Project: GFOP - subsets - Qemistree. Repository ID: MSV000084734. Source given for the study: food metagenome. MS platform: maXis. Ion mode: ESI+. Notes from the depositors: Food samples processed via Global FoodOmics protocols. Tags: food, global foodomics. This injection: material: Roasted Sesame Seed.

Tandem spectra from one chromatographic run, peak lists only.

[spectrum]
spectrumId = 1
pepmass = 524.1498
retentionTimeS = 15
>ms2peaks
366.1104 Th, 8
365.1052 Th, 100
353.0903 Th, 3
348.0972 Th, 4
347.0944 Th, 62
281.0700 Th, 5
272.0653 Th, 11
263.0587 Th, 7
203.0511 Th, 6
200.0440 Th, 8
191.0396 Th, 4
163.0594 Th, 22
145.0496 Th, 37
128.0419 Th, 4
127.0384 Th, 45
109.0291 Th, 4
97.0286 Th, 8
85.0295 Th, 7

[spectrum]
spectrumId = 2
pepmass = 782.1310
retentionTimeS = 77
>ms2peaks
623.0418 Th, 5
622.0310 Th, 24
162.1113 Th, 7
161.1053 Th, 13
145.0830 Th, 9
144.0803 Th, 100

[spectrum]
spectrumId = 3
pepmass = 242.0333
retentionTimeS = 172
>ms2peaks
225.0424 Th, 8
207.0360 Th, 5
160.0465 Th, 13
159.0443 Th, 100
151.0390 Th, 4
132.0539 Th, 4
131.0481 Th, 27
103.0537 Th, 8

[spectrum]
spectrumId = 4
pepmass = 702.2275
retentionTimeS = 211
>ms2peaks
644.0082 Th, 22
559.1439 Th, 32
544.1883 Th, 20
543.1779 Th, 63
361.1081 Th, 44
342.1441 Th, 20
341.1390 Th, 39
270.0877 Th, 18
235.0990 Th, 35
219.1021 Th, 29
205.0859 Th, 53
189.0896 Th, 25
187.0743 Th, 17
175.0734 Th, 100
137.0605 Th, 65
127.0390 Th, 17

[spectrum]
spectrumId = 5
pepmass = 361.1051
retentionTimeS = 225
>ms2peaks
291.1000 Th, 8
270.0868 Th, 9
237.0283 Th, 16
219.0185 Th, 21
201.0059 Th, 12
189.0058 Th, 12
187.0747 Th, 9
177.0060 Th, 13
175.0750 Th, 21
166.0853 Th, 7
163.0764 Th, 6
158.9963 Th, 18
151.0398 Th, 6
138.0621 Th, 12
137.0590 Th, 100
122.0371 Th, 8
120.0791 Th, 13
98.9755 Th, 9

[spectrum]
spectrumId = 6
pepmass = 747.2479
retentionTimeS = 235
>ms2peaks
747.2469 Th, 100
382.1122 Th, 4
342.1539 Th, 2
341.1462 Th, 5

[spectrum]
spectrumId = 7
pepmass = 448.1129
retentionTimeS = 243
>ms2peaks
448.1152 Th, 20
423.0985 Th, 13
367.0864 Th, 20
363.0629 Th, 3
352.0873 Th, 3
297.0591 Th, 6
279.0386 Th, 33
263.0804 Th, 6
261.0284 Th, 8
237.0286 Th, 18
219.0176 Th, 12
201.0062 Th, 6
177.0089 Th, 6
170.9986 Th, 4
158.9974 Th, 4
150.0279 Th, 8
149.0227 Th, 100
135.0441 Th, 18

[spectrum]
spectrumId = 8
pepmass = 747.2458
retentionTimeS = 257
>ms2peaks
747.2458 Th, 100
513.1556 Th, 7
433.1111 Th, 7
389.1078 Th, 10
284.0659 Th, 6
177.0528 Th, 5
137.0604 Th, 8

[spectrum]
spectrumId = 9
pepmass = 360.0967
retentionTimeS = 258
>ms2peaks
237.0265 Th, 34
219.0182 Th, 30
201.0067 Th, 16
191.0399 Th, 11
189.0094 Th, 15
188.0762 Th, 10
177.0083 Th, 12
173.0611 Th, 10
170.9970 Th, 11
161.0121 Th, 9
149.0218 Th, 12
146.9981 Th, 10
143.0046 Th, 9
137.0600 Th, 38
136.0463 Th, 12
135.0432 Th, 100
128.9870 Th, 12
98.9756 Th, 18

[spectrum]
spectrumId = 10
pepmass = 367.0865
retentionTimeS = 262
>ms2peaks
297.0649 Th, 7
279.0410 Th, 17
267.0523 Th, 5
267.0200 Th, 3
261.0421 Th, 4
255.0378 Th, 5
237.0282 Th, 23
219.0172 Th, 13
201.0072 Th, 6
177.0066 Th, 4
158.9975 Th, 5
150.0264 Th, 6
149.0229 Th, 100
135.0453 Th, 9
98.9758 Th, 5

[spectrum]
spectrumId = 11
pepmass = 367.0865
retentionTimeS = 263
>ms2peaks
323.0898 Th, 4
297.0670 Th, 6
279.0435 Th, 21
267.0571 Th, 6
261.0412 Th, 6
255.0411 Th, 7
237.0286 Th, 25
219.0173 Th, 21
201.0074 Th, 8
177.0073 Th, 6
158.9937 Th, 5
150.0261 Th, 7
149.0232 Th, 100
135.0447 Th, 10
127.0386 Th, 4
121.0292 Th, 5
116.9885 Th, 5
98.9754 Th, 8

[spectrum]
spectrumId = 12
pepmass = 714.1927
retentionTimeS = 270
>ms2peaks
485.1284 Th, 9
381.0715 Th, 8
368.0891 Th, 11
367.0862 Th, 100
363.0617 Th, 12
353.1029 Th, 13
347.0963 Th, 8
335.0919 Th, 8
233.0808 Th, 15
219.0166 Th, 7
215.0698 Th, 6
203.0699 Th, 20
187.0754 Th, 8
185.0602 Th, 8
177.0072 Th, 6
173.0597 Th, 7
145.0487 Th, 11
135.0436 Th, 32

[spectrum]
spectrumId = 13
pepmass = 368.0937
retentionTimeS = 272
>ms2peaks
237.0270 Th, 17
219.0169 Th, 16
203.0211 Th, 8
201.0072 Th, 8
185.0591 Th, 7
177.0061 Th, 15
170.9949 Th, 4
167.0311 Th, 5
161.0125 Th, 4
158.9962 Th, 15
157.0644 Th, 6
151.0394 Th, 12
143.0015 Th, 7
136.0471 Th, 10
135.0432 Th, 100
129.0691 Th, 7
116.9847 Th, 5
98.9757 Th, 10

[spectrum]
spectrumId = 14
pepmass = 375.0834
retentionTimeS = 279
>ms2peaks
293.0355 Th, 13
291.0634 Th, 30
279.0407 Th, 20
237.0258 Th, 35
231.0628 Th, 14
219.0196 Th, 32
203.0229 Th, 16
191.0687 Th, 12
191.0395 Th, 18
189.0092 Th, 16
177.0051 Th, 22
173.0597 Th, 19
158.9962 Th, 23
151.0394 Th, 100
143.0020 Th, 12
137.0580 Th, 28
116.9871 Th, 15
98.9759 Th, 18

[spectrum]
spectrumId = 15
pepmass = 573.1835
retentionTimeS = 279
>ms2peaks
571.1808 Th, 6
250.0800 Th, 15
249.0758 Th, 100
247.0549 Th, 6
233.0828 Th, 8
232.0644 Th, 6
231.0659 Th, 36
220.0696 Th, 6
219.0627 Th, 34
203.0668 Th, 12
201.0538 Th, 16
189.0531 Th, 13
175.0738 Th, 8
173.0596 Th, 11
152.0327 Th, 5
151.0393 Th, 56
145.0645 Th, 6
137.0596 Th, 13

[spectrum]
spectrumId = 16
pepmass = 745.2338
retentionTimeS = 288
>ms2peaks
745.2307 Th, 100
513.1486 Th, 3
389.1030 Th, 10
388.0884 Th, 7
369.1229 Th, 3
137.0574 Th, 4
135.0444 Th, 3

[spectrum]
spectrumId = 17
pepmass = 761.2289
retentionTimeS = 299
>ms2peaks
761.2280 Th, 100
530.1586 Th, 8
529.1542 Th, 23
455.1187 Th, 3
389.1021 Th, 6
219.0999 Th, 3
135.0439 Th, 3

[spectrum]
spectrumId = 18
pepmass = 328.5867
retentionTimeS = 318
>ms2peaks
261.0266 Th, 4
257.0290 Th, 5
219.0174 Th, 5
218.0074 Th, 8
215.0216 Th, 5
203.0685 Th, 5
201.0077 Th, 5
177.0061 Th, 5
175.0774 Th, 5
161.0130 Th, 5
157.0662 Th, 4
149.0557 Th, 5
146.9955 Th, 4
136.0464 Th, 14
135.0434 Th, 100
134.9969 Th, 7
116.9850 Th, 14
98.9761 Th, 11

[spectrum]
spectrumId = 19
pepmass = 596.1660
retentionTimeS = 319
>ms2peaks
401.0768 Th, 4
368.1007 Th, 9
367.0995 Th, 100
233.0787 Th, 4
215.0708 Th, 3
203.0698 Th, 13
162.0284 Th, 5
136.0459 Th, 6
135.0434 Th, 54
127.0391 Th, 4

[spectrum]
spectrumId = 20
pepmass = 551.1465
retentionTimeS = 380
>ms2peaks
457.0826 Th, 9
331.0852 Th, 12
313.0727 Th, 16
307.0486 Th, 26
289.0349 Th, 8
279.0543 Th, 11
267.0539 Th, 12
242.0677 Th, 11
233.0637 Th, 13
224.0574 Th, 9
215.0465 Th, 21
206.0406 Th, 7
197.0276 Th, 8
177.0478 Th, 8
173.0596 Th, 20
168.0438 Th, 13
161.0591 Th, 10
135.0437 Th, 100

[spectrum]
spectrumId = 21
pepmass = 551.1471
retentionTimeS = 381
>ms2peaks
457.0851 Th, 8
331.0872 Th, 10
313.0769 Th, 11
307.0472 Th, 18
279.0531 Th, 15
267.0533 Th, 10
261.0438 Th, 11
242.0682 Th, 8
233.0621 Th, 13
224.0565 Th, 14
215.0456 Th, 19
206.0415 Th, 7
187.0755 Th, 8
173.0592 Th, 22
168.0416 Th, 13
145.0172 Th, 7
136.0480 Th, 8
135.0431 Th, 100

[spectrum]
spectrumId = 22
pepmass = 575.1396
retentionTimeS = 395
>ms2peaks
446.0816 Th, 6
445.0801 Th, 21
428.0665 Th, 4
427.0690 Th, 15
415.0693 Th, 6
337.2721 Th, 16
295.0471 Th, 18
277.0395 Th, 8
263.2369 Th, 15
245.2265 Th, 6
243.0176 Th, 7
225.0068 Th, 5
203.0722 Th, 11
203.0476 Th, 9
163.1463 Th, 5
155.0102 Th, 50
136.0452 Th, 7
135.0439 Th, 100

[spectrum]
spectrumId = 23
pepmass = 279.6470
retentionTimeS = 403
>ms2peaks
240.1003 Th, 34
216.9781 Th, 23
198.9690 Th, 28
190.9598 Th, 14
184.0737 Th, 100
181.0258 Th, 19
180.9565 Th, 17
172.9506 Th, 15
166.0632 Th, 11
154.9427 Th, 22
139.0313 Th, 10
136.9319 Th, 15
131.0034 Th, 11
124.9998 Th, 59
112.9897 Th, 11
104.1069 Th, 27
98.9844 Th, 9
86.0977 Th, 16

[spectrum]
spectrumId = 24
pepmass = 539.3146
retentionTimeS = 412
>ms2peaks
539.3148 Th, 11
509.7776 Th, 3
503.3331 Th, 6
502.3268 Th, 10
502.2614 Th, 4
484.2536 Th, 18
483.2478 Th, 100
473.1981 Th, 7
338.2779 Th, 4
338.2105 Th, 3
337.2747 Th, 14
337.2021 Th, 8
184.0726 Th, 8
146.9816 Th, 13
140.0696 Th, 3
104.1071 Th, 43
104.0867 Th, 5
86.0991 Th, 5

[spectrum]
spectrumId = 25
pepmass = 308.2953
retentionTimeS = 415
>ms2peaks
308.2939 Th, 100
194.1237 Th, 5
193.1243 Th, 21
184.0730 Th, 6
179.1068 Th, 5
172.9487 Th, 4
98.0608 Th, 5

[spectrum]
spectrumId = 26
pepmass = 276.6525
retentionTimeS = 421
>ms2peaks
228.9798 Th, 15
223.0733 Th, 15
216.9817 Th, 16
210.9713 Th, 12
205.0619 Th, 12
198.9657 Th, 20
195.0797 Th, 39
190.9616 Th, 18
184.0736 Th, 100
178.0784 Th, 21
177.0713 Th, 16
167.0843 Th, 35
149.0130 Th, 13
148.0352 Th, 13
136.9342 Th, 15
124.9997 Th, 12
112.9915 Th, 11
104.1079 Th, 47

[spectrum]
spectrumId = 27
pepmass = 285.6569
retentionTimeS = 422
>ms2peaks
246.9865 Th, 12
228.9755 Th, 34
216.9787 Th, 48
210.9711 Th, 13
198.9718 Th, 30
190.9641 Th, 39
184.0732 Th, 100
180.9535 Th, 12
172.9512 Th, 24
167.0441 Th, 11
167.0215 Th, 14
154.9417 Th, 31
149.0133 Th, 13
136.9293 Th, 21
131.0029 Th, 38
124.9952 Th, 17
104.1069 Th, 39

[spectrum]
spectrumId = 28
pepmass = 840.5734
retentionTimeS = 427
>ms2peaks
546.3470 Th, 6
545.3410 Th, 26
544.3383 Th, 100
486.2646 Th, 11
485.2640 Th, 44
339.2886 Th, 10
184.0729 Th, 3
146.9814 Th, 16

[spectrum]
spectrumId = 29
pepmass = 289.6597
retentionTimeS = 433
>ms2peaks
274.0086 Th, 20
256.0032 Th, 40
252.9512 Th, 17
237.9937 Th, 23
216.9770 Th, 30
214.9410 Th, 45
210.9695 Th, 20
198.9710 Th, 22
185.0815 Th, 14
184.0759 Th, 100
180.9587 Th, 31
154.9394 Th, 25
149.0192 Th, 14
131.0018 Th, 31
125.0019 Th, 17
112.9909 Th, 17
104.1098 Th, 31
86.0979 Th, 22

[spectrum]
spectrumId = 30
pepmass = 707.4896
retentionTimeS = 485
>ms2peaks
707.4937 Th, 100
705.5002 Th, 4
705.4688 Th, 2
704.4779 Th, 5
184.0726 Th, 8
133.0851 Th, 3

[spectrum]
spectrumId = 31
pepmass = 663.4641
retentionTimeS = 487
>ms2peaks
663.4649 Th, 100
622.0245 Th, 4
205.1084 Th, 2
184.0745 Th, 3

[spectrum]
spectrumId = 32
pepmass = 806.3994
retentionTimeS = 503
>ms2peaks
806.3956 Th, 100
747.4601 Th, 5
548.4729 Th, 6
547.4738 Th, 15
211.2133 Th, 3
184.0740 Th, 28

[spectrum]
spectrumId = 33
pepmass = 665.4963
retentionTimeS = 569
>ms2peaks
665.4953 Th, 100
663.4857 Th, 7
663.4426 Th, 5
353.2174 Th, 5
311.2863 Th, 4
283.2621 Th, 4

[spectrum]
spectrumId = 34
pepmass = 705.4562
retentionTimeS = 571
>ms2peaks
705.4586 Th, 41
703.4891 Th, 3
702.5431 Th, 10
423.1950 Th, 4
185.0768 Th, 8
184.0732 Th, 100

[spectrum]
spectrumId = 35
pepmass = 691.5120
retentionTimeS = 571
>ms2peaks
691.5117 Th, 100
689.5009 Th, 12
549.4910 Th, 4
505.3376 Th, 4
447.2873 Th, 2
409.2554 Th, 5
353.2284 Th, 10
339.2897 Th, 2
331.2128 Th, 2
117.0874 Th, 2

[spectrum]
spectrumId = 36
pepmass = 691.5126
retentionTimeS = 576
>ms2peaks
691.5121 Th, 100
689.4946 Th, 18
689.4257 Th, 2
563.3791 Th, 4
549.4871 Th, 6
505.3426 Th, 6
483.3638 Th, 3
447.2899 Th, 2
409.2553 Th, 4
353.2318 Th, 2
331.2088 Th, 2

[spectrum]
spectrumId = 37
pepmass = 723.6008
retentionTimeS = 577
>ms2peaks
723.6008 Th, 100
721.4776 Th, 16
720.4755 Th, 51
719.4651 Th, 2
532.3704 Th, 7
531.3610 Th, 3
439.2226 Th, 2
438.2162 Th, 4
437.2197 Th, 2
211.0934 Th, 2
184.0716 Th, 6

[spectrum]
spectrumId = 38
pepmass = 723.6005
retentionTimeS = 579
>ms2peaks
723.6008 Th, 100
721.4797 Th, 13
720.4745 Th, 37
184.0732 Th, 34

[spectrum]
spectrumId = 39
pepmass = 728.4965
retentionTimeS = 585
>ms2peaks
728.4965 Th, 100
591.4780 Th, 4
590.4861 Th, 9
589.4853 Th, 38
575.5127 Th, 4
351.2531 Th, 4
313.2705 Th, 5
277.2196 Th, 7
184.0717 Th, 40
151.1107 Th, 5

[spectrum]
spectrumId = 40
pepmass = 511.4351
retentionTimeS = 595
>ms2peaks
509.5850 Th, 60
508.5844 Th, 100

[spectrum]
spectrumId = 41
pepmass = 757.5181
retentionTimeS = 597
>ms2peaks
757.5177 Th, 74
755.5377 Th, 4
755.4600 Th, 8
754.5430 Th, 4
695.4628 Th, 3
617.5110 Th, 3
601.5222 Th, 9
575.5043 Th, 12
571.4672 Th, 3
185.0734 Th, 3
184.0732 Th, 100

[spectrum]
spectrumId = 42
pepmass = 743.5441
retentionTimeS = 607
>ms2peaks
603.5284 Th, 13
602.5230 Th, 36
601.5187 Th, 100
600.4996 Th, 7
599.4953 Th, 30
598.4940 Th, 10
308.2923 Th, 3
265.2525 Th, 5
263.2384 Th, 4
185.0751 Th, 3
184.0732 Th, 43
121.1006 Th, 3

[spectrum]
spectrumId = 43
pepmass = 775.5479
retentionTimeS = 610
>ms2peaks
758.5719 Th, 5
722.4805 Th, 4
721.4786 Th, 41
621.4188 Th, 3
598.4878 Th, 5
597.4873 Th, 38
575.5020 Th, 21
563.3774 Th, 4
505.3338 Th, 3
447.2963 Th, 3
389.2497 Th, 5
185.0763 Th, 8
184.0732 Th, 100
175.1304 Th, 4
164.9906 Th, 3
146.9814 Th, 41
117.0906 Th, 4
86.0966 Th, 5

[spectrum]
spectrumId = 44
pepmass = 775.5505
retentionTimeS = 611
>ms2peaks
758.5639 Th, 4
721.4773 Th, 24
597.4858 Th, 23
575.5054 Th, 11
563.3788 Th, 3
185.0763 Th, 5
184.0731 Th, 100
146.9817 Th, 21

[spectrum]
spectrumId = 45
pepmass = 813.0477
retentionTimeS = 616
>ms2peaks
810.5821 Th, 4
809.5739 Th, 18
781.5637 Th, 6
780.5538 Th, 10
751.5128 Th, 4
750.4999 Th, 10
625.5016 Th, 5
602.5222 Th, 9
601.5196 Th, 12
522.2440 Th, 6
520.2244 Th, 6
505.3463 Th, 14
504.3448 Th, 37
503.3369 Th, 8
502.3301 Th, 35
185.0802 Th, 6
184.0732 Th, 100
146.9807 Th, 10

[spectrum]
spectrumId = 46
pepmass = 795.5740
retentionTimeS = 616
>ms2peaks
786.5955 Th, 4
785.5981 Th, 5
784.5852 Th, 11
748.5024 Th, 4
747.4958 Th, 7
721.4757 Th, 3
624.5103 Th, 3
623.5038 Th, 8
601.5165 Th, 6
504.3511 Th, 3
502.3308 Th, 10
478.3281 Th, 4
185.0794 Th, 3
184.0727 Th, 100
146.9812 Th, 13

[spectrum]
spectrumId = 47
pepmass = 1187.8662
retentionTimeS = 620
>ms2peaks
808.5729 Th, 12
807.5710 Th, 30
806.5684 Th, 69
786.5919 Th, 5
785.5906 Th, 20
784.5897 Th, 42
780.5547 Th, 5
748.4968 Th, 10
747.4966 Th, 15
624.5001 Th, 3
623.5012 Th, 10
601.5149 Th, 4
185.0773 Th, 7
184.0732 Th, 100
146.9819 Th, 11

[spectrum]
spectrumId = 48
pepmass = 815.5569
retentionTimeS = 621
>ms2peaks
815.5601 Th, 100
781.5789 Th, 2
780.5496 Th, 3
679.4601 Th, 3
602.5191 Th, 4
601.5164 Th, 8
522.2462 Th, 6
506.3468 Th, 2
505.3465 Th, 11
504.3459 Th, 31
503.3318 Th, 7
502.3305 Th, 28
447.2880 Th, 3
443.2580 Th, 3
389.2530 Th, 3
363.9883 Th, 3
185.0744 Th, 3
184.0726 Th, 43

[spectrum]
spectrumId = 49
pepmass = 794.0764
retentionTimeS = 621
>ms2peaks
785.5864 Th, 5
784.5881 Th, 15
780.5565 Th, 5
748.4950 Th, 6
747.4869 Th, 10
624.5034 Th, 4
623.5015 Th, 17
602.5228 Th, 5
601.5179 Th, 8
233.1717 Th, 3
185.0750 Th, 5
184.0732 Th, 100
175.1294 Th, 5
157.1226 Th, 3
146.9812 Th, 19
117.0891 Th, 4
108.0873 Th, 6
87.0431 Th, 3

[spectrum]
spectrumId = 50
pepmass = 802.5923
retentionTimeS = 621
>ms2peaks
800.5798 Th, 7
784.5829 Th, 5
748.4977 Th, 31
747.4951 Th, 93
624.5066 Th, 28
623.5016 Th, 99
602.5251 Th, 13
601.5197 Th, 41
504.3424 Th, 6
502.3316 Th, 8
467.2554 Th, 5
447.2933 Th, 5
185.0773 Th, 5
184.0727 Th, 100
164.9927 Th, 9
146.9816 Th, 90
117.0905 Th, 5
86.0970 Th, 9

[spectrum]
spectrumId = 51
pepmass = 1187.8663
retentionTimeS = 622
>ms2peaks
808.5792 Th, 11
807.5728 Th, 30
806.5678 Th, 72
786.5945 Th, 6
785.5903 Th, 23
784.5873 Th, 48
780.5411 Th, 5
748.5026 Th, 10
747.4962 Th, 18
623.5021 Th, 11
601.5277 Th, 3
185.0760 Th, 7
184.0727 Th, 100
146.9811 Th, 8

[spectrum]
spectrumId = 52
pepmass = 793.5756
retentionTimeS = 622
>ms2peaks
785.5898 Th, 7
784.5902 Th, 15
780.5604 Th, 3
748.5075 Th, 3
747.4986 Th, 13
623.5023 Th, 16
601.5206 Th, 8
185.0758 Th, 4
184.0732 Th, 100
175.1336 Th, 6
146.9803 Th, 14
117.0901 Th, 7
115.0760 Th, 3
108.0866 Th, 8
86.0975 Th, 5

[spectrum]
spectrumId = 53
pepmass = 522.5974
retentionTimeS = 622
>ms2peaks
522.5983 Th, 100
520.5843 Th, 7
381.3369 Th, 4
270.3143 Th, 5
184.0697 Th, 5

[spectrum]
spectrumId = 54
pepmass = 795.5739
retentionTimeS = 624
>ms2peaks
793.4861 Th, 4
785.5921 Th, 6
784.5859 Th, 9
748.4960 Th, 4
747.4914 Th, 7
624.5043 Th, 5
623.5076 Th, 7
601.5258 Th, 4
502.3302 Th, 5
185.0759 Th, 4
184.0728 Th, 100
146.9816 Th, 12
108.0866 Th, 4

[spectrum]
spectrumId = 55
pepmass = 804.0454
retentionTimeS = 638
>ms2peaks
802.5361 Th, 6
800.5835 Th, 6
749.5021 Th, 6
748.4972 Th, 27
747.4938 Th, 92
743.4648 Th, 5
625.5084 Th, 6
624.5047 Th, 30
623.5010 Th, 80
619.4661 Th, 6
602.5222 Th, 9
601.5175 Th, 42
467.2550 Th, 6
417.2455 Th, 5
184.0720 Th, 74
164.9923 Th, 9
146.9814 Th, 100
86.0970 Th, 8

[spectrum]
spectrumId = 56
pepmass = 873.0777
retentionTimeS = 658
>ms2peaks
873.0756 Th, 100
870.6254 Th, 3
870.0965 Th, 2
849.5851 Th, 2
823.5484 Th, 3
707.4596 Th, 3
649.4097 Th, 5
591.3727 Th, 2
533.3210 Th, 5
476.2934 Th, 2
475.2866 Th, 4
417.2469 Th, 5
359.1996 Th, 2
229.1399 Th, 2
200.1232 Th, 2
184.0720 Th, 4
99.0823 Th, 3

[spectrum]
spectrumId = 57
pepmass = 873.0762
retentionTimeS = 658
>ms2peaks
873.0780 Th, 100
870.6050 Th, 3
765.4758 Th, 3
707.4628 Th, 3
649.4056 Th, 3
591.3761 Th, 3
533.3320 Th, 5
476.2873 Th, 2
475.2939 Th, 4
417.2511 Th, 2
200.1091 Th, 2
184.0728 Th, 2
87.0413 Th, 2

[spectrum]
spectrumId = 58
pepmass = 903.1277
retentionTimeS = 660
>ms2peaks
903.1256 Th, 100
901.5993 Th, 4
900.7188 Th, 2
795.5688 Th, 2
795.5260 Th, 2
738.5137 Th, 2
737.5031 Th, 2
621.4098 Th, 2
599.5021 Th, 5
447.2931 Th, 3
305.9790 Th, 3
233.1742 Th, 2
175.1323 Th, 2
117.0913 Th, 3

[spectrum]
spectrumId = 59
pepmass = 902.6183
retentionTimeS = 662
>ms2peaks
902.6201 Th, 100
679.4650 Th, 3
621.4310 Th, 4
563.3774 Th, 3
505.3313 Th, 3
273.1868 Th, 3
117.0918 Th, 3

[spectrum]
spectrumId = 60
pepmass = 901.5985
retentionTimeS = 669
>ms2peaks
901.5972 Th, 100
899.6241 Th, 3
707.4512 Th, 2
599.5032 Th, 2
591.3724 Th, 4
533.3312 Th, 3
475.2879 Th, 2
417.2505 Th, 3
341.1943 Th, 2

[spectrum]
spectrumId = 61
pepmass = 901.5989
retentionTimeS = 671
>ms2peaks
901.5966 Th, 100
899.6389 Th, 3
899.1174 Th, 3
591.3772 Th, 4
417.2462 Th, 3

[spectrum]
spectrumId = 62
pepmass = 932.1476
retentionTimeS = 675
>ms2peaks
932.1450 Th, 100
930.6205 Th, 42
930.5090 Th, 2
679.4768 Th, 3
649.4085 Th, 2
600.5097 Th, 5
599.5026 Th, 12
389.2542 Th, 2
339.1623 Th, 3
337.1676 Th, 9
175.1253 Th, 2

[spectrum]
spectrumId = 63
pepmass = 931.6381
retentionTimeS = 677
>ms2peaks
931.6356 Th, 100
929.1370 Th, 3
823.5540 Th, 3
601.5074 Th, 3
600.5034 Th, 7
599.5045 Th, 11
591.3719 Th, 3
475.2859 Th, 3
339.1616 Th, 4
337.1665 Th, 5
200.1275 Th, 3
157.1239 Th, 3
117.0895 Th, 3
87.0448 Th, 4

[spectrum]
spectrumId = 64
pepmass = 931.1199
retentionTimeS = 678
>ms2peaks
931.1189 Th, 100
928.6377 Th, 2
928.1315 Th, 3
707.4647 Th, 3
649.4037 Th, 4
600.5085 Th, 5
599.5042 Th, 10
592.3915 Th, 2
591.3676 Th, 3
533.3215 Th, 4
475.2892 Th, 3
339.1636 Th, 4
338.1643 Th, 3
337.1671 Th, 8
335.1440 Th, 2
200.1224 Th, 2
175.1322 Th, 3
87.0439 Th, 3

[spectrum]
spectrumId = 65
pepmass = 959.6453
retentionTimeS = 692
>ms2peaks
959.6387 Th, 100
957.6631 Th, 3
957.1598 Th, 3
853.6033 Th, 3
765.4979 Th, 3
708.4520 Th, 2
599.4988 Th, 3
591.3746 Th, 3
563.3745 Th, 3
533.3238 Th, 5
505.3426 Th, 3
475.2888 Th, 4
417.2468 Th, 3
117.0881 Th, 4
99.0806 Th, 2

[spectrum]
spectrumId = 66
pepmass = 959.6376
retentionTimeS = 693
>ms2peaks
959.6368 Th, 100
200.1221 Th, 4

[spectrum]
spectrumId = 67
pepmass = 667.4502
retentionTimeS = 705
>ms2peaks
667.4535 Th, 100
665.4052 Th, 4

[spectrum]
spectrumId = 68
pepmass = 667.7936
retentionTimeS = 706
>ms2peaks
667.7903 Th, 100
409.2652 Th, 3
389.2510 Th, 3

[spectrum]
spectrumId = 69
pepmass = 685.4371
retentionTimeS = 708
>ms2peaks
685.4369 Th, 100
683.4476 Th, 2

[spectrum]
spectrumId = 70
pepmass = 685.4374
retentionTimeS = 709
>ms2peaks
685.4363 Th, 100
553.3341 Th, 1

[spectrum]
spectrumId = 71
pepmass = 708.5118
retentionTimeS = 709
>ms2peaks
708.5157 Th, 3
665.4592 Th, 11
664.4579 Th, 36
663.4528 Th, 90
609.3942 Th, 12
608.3943 Th, 41
607.3912 Th, 100
553.3360 Th, 5
552.3318 Th, 30
551.3290 Th, 97
497.2717 Th, 4
496.2701 Th, 18
495.2668 Th, 56
439.2079 Th, 8

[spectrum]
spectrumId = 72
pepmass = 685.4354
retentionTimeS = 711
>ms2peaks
685.4358 Th, 100
685.2844 Th, 1

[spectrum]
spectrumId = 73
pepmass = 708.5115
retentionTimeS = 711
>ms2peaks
665.4642 Th, 12
664.4561 Th, 48
663.4556 Th, 96
609.4044 Th, 8
608.3942 Th, 46
607.3912 Th, 100
607.3049 Th, 3
553.3369 Th, 6
552.3326 Th, 35
551.3290 Th, 100
497.2759 Th, 5
496.2722 Th, 21
495.2676 Th, 64
439.2022 Th, 11

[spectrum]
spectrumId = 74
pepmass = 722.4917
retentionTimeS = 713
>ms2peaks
686.4388 Th, 28
685.4354 Th, 100
665.4621 Th, 3
664.4525 Th, 9
663.4526 Th, 24
609.4015 Th, 5
608.3877 Th, 10
607.3945 Th, 26
578.5251 Th, 9
552.3350 Th, 7
551.3347 Th, 19
496.2704 Th, 7
495.2669 Th, 19
439.2103 Th, 6
